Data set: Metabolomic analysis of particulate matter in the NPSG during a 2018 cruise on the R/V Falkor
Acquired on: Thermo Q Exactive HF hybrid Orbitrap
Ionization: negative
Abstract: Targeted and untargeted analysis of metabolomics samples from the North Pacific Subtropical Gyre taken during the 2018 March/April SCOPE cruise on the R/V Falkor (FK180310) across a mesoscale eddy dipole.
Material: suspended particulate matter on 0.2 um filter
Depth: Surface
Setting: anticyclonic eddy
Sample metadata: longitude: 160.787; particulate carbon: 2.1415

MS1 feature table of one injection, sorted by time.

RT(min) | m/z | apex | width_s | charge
3.96 | 169.086 | 1.7e5 | 34 | -
3.96 | 213.113 | 1.0e5 | 13 | -
3.99 | 114.935 | 7.0e5 | 105 | -
3.99 | 60.869 | 4.5e5 | 4 | -
4.02 | 61.009 | 1.7e5 | 4 | -
4.02 | 393.214 | 1.1e5 | 9 | -
4.02 | 349.151 | 8.6e4 | 10 | -
4.04 | 117.055 | 1.7e5 | 84 | -
4.04 | 138.066 | 1.1e5 | 5 | -
4.05 | 120.056 | 4.0e5 | 5 | -
4.05 | 121.051 | 3.5e5 | 5 | -
4.05 | 118.040 | 3.4e5 | 5 | -
4.05 | 130.040 | 3.3e5 | 4 | -
4.05 | 107.043 | 2.7e5 | 18 | -
4.05 | 180.093 | 2.6e5 | 12 | -
4.05 | 133.050 | 2.1e5 | 5 | -
4.05 | 227.342 | 2.0e5 | 9 | -
4.05 | 122.035 | 1.4e5 | 5 | -
4.05 | 562.874 | 1.4e5 | 14 | -
4.07 | 60.869 | 5.8e5 | 5 | -
4.07 | 287.114 | 1.9e5 | 58 | -
4.07 | 260.122 | 1.4e5 | 5 | -
4.07 | 125.899 | 1.2e5 | 4 | -
4.07 | 153.091 | 1.2e5 | 12 | -
4.08 | 60.974 | 1.9e5 | 53 | -
4.08 | 405.213 | 1.6e5 | 64 | -
4.08 | 124.998 | 1.4e5 | 34 | -
4.08 | 158.007 | 1.2e5 | 8 | -
4.10 | 275.150 | 1.9e5 | 39 | -
4.10 | 60.016 | 1.3e5 | 4 | -
4.10 | 148.961 | 1.3e5 | 9 | -
4.10 | 403.197 | 1.0e5 | 7 | -
4.11 | 560.876 | 2.6e5 | 30 | -
4.11 | 345.156 | 1.8e5 | 16 | -
4.11 | 336.328 | 1.7e5 | 55 | -
4.11 | 261.135 | 1.6e5 | 44 | -
4.11 | 178.080 | 1.6e5 | 15 | -
4.11 | 261.098 | 1.2e5 | 30 | -
4.11 | 111.080 | 9.6e4 | 8 | -
4.13 | 317.161 | 4.0e5 | 77 | -
